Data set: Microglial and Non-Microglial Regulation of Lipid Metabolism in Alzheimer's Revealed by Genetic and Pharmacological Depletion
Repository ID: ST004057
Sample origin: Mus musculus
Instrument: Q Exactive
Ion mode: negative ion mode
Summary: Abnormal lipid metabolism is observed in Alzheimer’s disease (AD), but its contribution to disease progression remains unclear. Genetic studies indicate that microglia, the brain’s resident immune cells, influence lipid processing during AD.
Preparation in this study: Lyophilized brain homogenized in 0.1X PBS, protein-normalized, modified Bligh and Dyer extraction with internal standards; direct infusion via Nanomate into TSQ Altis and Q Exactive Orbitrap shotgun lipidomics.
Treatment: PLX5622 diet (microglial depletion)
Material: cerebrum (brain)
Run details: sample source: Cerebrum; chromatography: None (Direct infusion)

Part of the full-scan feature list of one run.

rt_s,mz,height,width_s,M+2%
136,677.072,1.9e4,16,-
137,973.781,2.3e5,7,33
137,664.346,8.0e4,27,-
137,795.548,7.4e4,10,-
137,768.528,6.8e4,31,-
137,739.379,6.0e4,26,-
137,609.287,5.4e4,27,-
137,795.442,4.9e4,29,32
137,816.529,4.8e4,10,-
137,607.360,4.7e4,37,-
137,796.540,4.7e4,11,-
137,563.333,4.6e4,46,-
137,681.471,3.5e4,28,-
137,957.786,3.4e4,5,-
137,723.454,3.4e4,23,-
137,822.576,2.8e4,18,32
137,825.452,2.7e4,26,-
137,844.560,2.6e4,15,-
137,721.519,2.6e4,8,-
137,695.412,2.6e4,32,-
137,770.525,2.3e4,12,-
137,699.014,2.0e4,37,-
137,739.438,1.9e4,13,-
137,652.389,1.8e4,12,-
137,611.283,1.8e4,15,-
139,916.849,3.8e4,3,-
139,679.436,1.1e6,2,-
139,788.542,5.6e5,2,-
139,836.532,3.6e5,2,-
139,786.526,2.1e5,2,-
139,572.307,2.0e5,2,-
139,591.401,1.8e5,2,-
139,838.557,1.7e5,2,-
139,619.414,1.4e5,2,-
139,811.530,1.2e5,2,-
139,748.473,1.1e5,2,-
139,982.841,8.5e4,2,-
139,882.526,8.2e4,2,-
139,760.511,7.9e4,2,-
139,628.369,7.9e4,2,-
